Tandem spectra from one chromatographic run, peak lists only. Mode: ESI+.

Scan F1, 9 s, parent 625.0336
622.028 , 1000; 623.031 , 338; 540.006 , 176
477.990 , 60; 558.015 , 56; 393.968 , 54
475.992 , 52

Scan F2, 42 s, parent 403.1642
259.092 , 1000; 127.039 , 501; 123.054 , 402
112.086 , 393; 213.088 , 387; 401.194 , 380
339.166 , 379; 295.178 , 372; 169.059 , 367
241.082 , 297; 236.128 , 289; 235.155 , 269
401.164 , 261; 195.080 , 229; 257.078 , 224
195.113 , 218; 384.186 , 212; 114.103 , 209

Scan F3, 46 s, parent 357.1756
298.163 , 1000; 355.152 , 753; 357.171 , 721
311.124 , 665; 209.177 , 628; 355.183 , 481
136.111 , 464; 125.069 , 450; 215.104 , 448
238.107 , 351; 210.108 , 329; 339.155 , 328
193.098 , 327; 251.138 , 301; 297.156 , 299
127.040 , 292; 148.076 , 290; 179.082 , 290

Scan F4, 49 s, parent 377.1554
324.108 , 1000; 202.086 , 815; 285.111 , 676
282.099 , 606; 146.060 , 601; 186.058 , 584
286.093 , 574; 242.106 , 544; 264.090 , 512
342.117 , 512; 136.073 , 496; 224.093 , 493
164.071 , 475; 222.073 , 475; 148.073 , 456
285.186 , 450; 375.209 , 402; 246.080 , 394

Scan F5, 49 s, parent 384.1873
382.195 , 1000; 384.187 , 667; 365.135 , 364
244.107 , 359; 292.168 , 312; 308.125 , 247
253.116 , 240; 290.111 , 230; 130.049 , 218
133.077 , 211; 136.079 , 208; 293.148 , 197
325.176 , 186; 364.153 , 181; 367.157 , 181
148.075 , 179; 114.102 , 174; 218.085 , 171

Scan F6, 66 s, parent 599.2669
283.139 , 1000; 265.129 , 464; 284.142 , 164
264.087 , 124; 266.129 , 119; 222.078 , 99
239.100 , 98; 221.138 , 88; 205.095 , 78
112.087 , 77; 196.096 , 77; 248.101 , 73
285.141 , 53; 221.095 , 50; 236.147 , 44
204.110 , 42; 206.081 , 42; 237.137 , 42

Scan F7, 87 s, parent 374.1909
357.171 , 1000; 372.167 , 848; 339.155 , 812
303.136 , 760; 275.138 , 737; 146.059 , 577
215.117 , 564; 374.194 , 518; 174.103 , 505
201.103 , 495; 207.110 , 487; 189.105 , 477
249.123 , 474; 245.129 , 472; 261.123 , 469
96.083 , 459; 258.132 , 459; 195.147 , 443

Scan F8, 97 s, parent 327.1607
269.149 , 1000; 179.119 , 933; 325.176 , 765
191.119 , 655; 163.087 , 592; 251.139 , 492
149.109 , 489; 187.123 , 425; 163.122 , 379
327.156 , 367; 178.107 , 365; 217.097 , 353
86.060 , 333; 208.099 , 314; 223.106 , 307
162.110 , 302; 176.098 , 295; 145.076 , 292

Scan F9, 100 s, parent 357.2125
357.209 , 1000; 163.039 , 800; 355.183 , 682
298.164 , 580; 267.133 , 487; 193.097 , 420
265.156 , 383; 136.110 , 367; 178.133 , 336
166.094 , 320; 233.023 , 320; 133.074 , 318
112.090 , 274; 211.103 , 271; 339.177 , 271
276.093 , 262; 145.079 , 258; 339.156 , 258

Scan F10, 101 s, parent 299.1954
149.107 , 1000; 281.149 , 268; 239.139 , 252
121.075 , 173; 178.086 , 160; 137.071 , 152
198.111 , 151; 299.193 , 140; 145.076 , 134
297.147 , 134; 297.180 , 126; 177.103 , 125
135.056 , 119; 150.112 , 119; 147.091 , 117
222.114 , 112; 162.087 , 112; 191.118 , 111

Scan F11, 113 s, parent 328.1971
191.118 , 1000; 179.117 , 539; 251.138 , 455
328.197 , 390; 221.130 , 307; 269.149 , 279
233.133 , 270; 175.090 , 246; 271.133 , 224
237.160 , 216; 162.115 , 207; 189.103 , 203
181.096 , 173; 163.124 , 171; 232.106 , 171
110.058 , 168; 249.124 , 165; 135.092 , 162

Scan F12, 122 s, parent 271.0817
127.039 , 1000; 146.096 , 446; 145.076 , 385
269.186 , 273; 135.092 , 236; 133.074 , 220
199.084 , 208; 103.053 , 207; 165.097 , 195
192.104 , 188; 146.069 , 185; 121.076 , 175
206.122 , 172; 173.108 , 167; 149.105 , 165
193.093 , 165; 181.093 , 160; 235.112 , 160

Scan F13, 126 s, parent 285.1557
180.102 , 1000; 180.066 , 304; 208.063 , 225
285.153 , 168; 130.096 , 167; 194.126 , 162
181.100 , 135; 268.127 , 115; 196.061 , 110
147.055 , 107; 162.093 , 101; 109.078 , 101
128.069 , 98; 195.149 , 97; 118.063 , 96
207.079 , 95; 222.124 , 91; 136.080 , 90

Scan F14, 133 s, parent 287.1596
180.066 , 1000; 208.060 , 844; 222.077 , 425
209.130 , 396; 181.068 , 371; 95.061 , 352
190.046 , 347; 180.102 , 297; 192.063 , 292
207.087 , 278; 232.065 , 278; 182.078 , 276
209.062 , 257; 155.081 , 236; 167.081 , 223
233.065 , 219; 224.098 , 213; 194.079 , 206

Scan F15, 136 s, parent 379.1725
379.169 , 1000; 327.113 , 496; 162.054 , 490
205.062 , 469; 175.087 , 455; 236.089 , 385
274.120 , 354; 362.173 , 333; 364.160 , 330
161.107 , 325; 230.104 , 325; 109.079 , 319
219.114 , 316; 262.118 , 316; 233.090 , 313
377.166 , 313; 286.120 , 307; 251.100 , 304

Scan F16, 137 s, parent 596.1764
238.072 , 1000; 179.047 , 703; 208.061 , 522
127.038 , 506; 130.049 , 383; 162.023 , 372
512.133 , 339; 256.081 , 305; 142.032 , 278
386.101 , 255; 239.077 , 247; 194.077 , 245
305.073 , 239; 192.066 , 231; 110.062 , 225
226.070 , 225; 214.021 , 200; 210.083 , 197

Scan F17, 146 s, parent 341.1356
111.044 , 1000; 95.049 , 480; 175.086 , 331
211.107 , 327; 193.097 , 296; 133.074 , 274
136.039 , 260; 245.093 , 234; 147.092 , 199
228.065 , 196; 178.067 , 164; 178.046 , 159
242.082 , 155; 94.040 , 145; 112.047 , 138
106.030 , 135; 339.153 , 132; 252.067 , 127

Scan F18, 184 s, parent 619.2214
321.105 , 1000; 540.006 , 292; 261.085 , 184
262.117 , 126; 322.111 , 120; 477.989 , 82
558.016 , 77; 455.988 , 61; 415.972 , 61
475.996 , 58; 393.971 , 56; 331.952 , 54
323.117 , 43; 304.133 , 40

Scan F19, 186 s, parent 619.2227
321.105 , 1000; 540.005 , 475; 261.085 , 182
477.989 , 176; 558.016 , 152; 322.110 , 150
475.993 , 104; 393.968 , 94; 331.952 , 88
415.974 , 81; 455.987 , 79; 413.978 , 76
541.002 , 72; 262.120 , 66; 291.936 , 51
353.953 , 47; 395.971 , 46; 269.934 , 42

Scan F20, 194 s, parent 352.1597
289.082 , 1000; 191.083 , 882; 146.061 , 824
293.114 , 761; 352.161 , 652; 233.094 , 453
247.107 , 431; 132.079 , 416; 261.086 , 413
231.113 , 406; 251.065 , 368; 192.100 , 360
306.108 , 355; 243.075 , 350; 163.085 , 345
188.071 , 340; 290.090 , 340; 292.131 , 323

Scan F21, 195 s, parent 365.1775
121.064 , 1000; 243.133 , 631; 363.152 , 534
144.082 , 478; 207.114 , 475; 306.133 , 454
122.066 , 423; 188.069 , 352; 221.087 , 352
146.098 , 347; 275.141 , 347; 347.163 , 343
146.061 , 331; 363.197 , 329; 127.034 , 322
190.107 , 322; 348.151 , 310; 94.027 , 302

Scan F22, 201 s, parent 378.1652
378.166 , 1000; 376.191 , 506; 319.131 , 490
288.134 , 462; 293.114 , 386; 229.098 , 338
361.150 , 333; 291.129 , 331; 192.063 , 262
253.117 , 251; 314.125 , 251; 343.131 , 242
236.104 , 237; 231.113 , 231; 215.081 , 224
257.096 , 222; 176.071 , 216; 271.112 , 214

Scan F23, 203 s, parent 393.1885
393.185 , 1000; 272.091 , 855; 331.139 , 553
289.119 , 513; 288.136 , 465; 191.083 , 452
265.121 , 444; 228.101 , 437; 300.087 , 437
163.040 , 418; 148.078 , 380; 165.056 , 378
359.136 , 378; 391.194 , 378; 175.086 , 375
313.136 , 361; 123.044 , 340; 135.054 , 340

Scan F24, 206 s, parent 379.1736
377.171 , 1000; 205.099 , 863; 362.146 , 812
219.115 , 470; 320.124 , 429; 247.109 , 427
257.091 , 411; 261.117 , 398; 291.138 , 391
363.160 , 386; 145.077 , 381; 173.104 , 363
377.199 , 363; 201.104 , 356; 127.039 , 350
163.047 , 343; 361.143 , 343; 222.088 , 327

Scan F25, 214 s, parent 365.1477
191.082 , 1000; 146.060 , 835; 303.098 , 561
174.057 , 303; 229.097 , 191; 192.064 , 167
134.060 , 166; 363.160 , 155; 304.102 , 154
320.120 , 147; 148.077 , 141; 275.105 , 138
235.111 , 136; 114.055 , 121; 219.077 , 121
112.084 , 116; 201.101 , 113; 305.155 , 110

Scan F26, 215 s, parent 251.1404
251.139 , 1000; 161.106 , 712; 147.092 , 663
160.103 , 646; 233.126 , 623; 187.088 , 508
162.114 , 494; 204.113 , 490; 189.103 , 485
159.092 , 481; 146.083 , 462; 235.110 , 449
148.100 , 432; 175.122 , 424; 152.073 , 400
175.087 , 394; 135.094 , 392; 207.114 , 392

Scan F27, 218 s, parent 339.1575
217.098 , 1000; 337.177 , 840; 235.109 , 826
161.072 , 745; 175.087 , 525; 253.119 , 514
321.150 , 495; 251.175 , 447; 177.066 , 440
177.101 , 437; 189.102 , 435; 174.089 , 424
191.080 , 421; 199.091 , 400; 202.084 , 400
222.113 , 382; 337.143 , 379; 133.076 , 359

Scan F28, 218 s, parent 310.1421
161.108 , 1000; 132.079 , 857; 163.089 , 857
191.080 , 853; 163.123 , 834; 145.076 , 695
197.089 , 650; 207.114 , 620; 248.112 , 601
219.113 , 598; 163.039 , 594; 127.039 , 583
161.074 , 583; 130.055 , 579; 86.063 , 567
134.083 , 560; 187.084 , 549; 223.110 , 538

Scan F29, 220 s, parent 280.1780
221.130 , 1000; 175.124 , 923; 203.119 , 757
173.109 , 750; 205.134 , 574; 223.144 , 563
162.116 , 499; 235.110 , 458; 161.107 , 401
280.178 , 399; 190.111 , 384; 149.107 , 380
193.093 , 371; 166.073 , 356; 191.121 , 354
151.090 , 335; 201.104 , 332; 217.102 , 312

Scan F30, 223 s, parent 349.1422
146.061 , 1000; 188.072 , 748; 347.164 , 473
333.149 , 452; 347.189 , 452; 192.069 , 433
177.067 , 422; 244.114 , 386; 108.046 , 378
121.067 , 376; 144.083 , 372; 176.081 , 364
205.099 , 364; 227.140 , 364; 145.073 , 347
158.087 , 338; 221.130 , 332; 211.109 , 330

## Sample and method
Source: Solanum tuberosum
Acquired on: maXis Impact
Material: potato tuber
Treatment: Chips
Flesh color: Red
Strain: All Red
Method: C18 reversed-phase, positive polarity, maXis Impact
Study: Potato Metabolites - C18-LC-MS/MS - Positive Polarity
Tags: Potato metabolites
Repository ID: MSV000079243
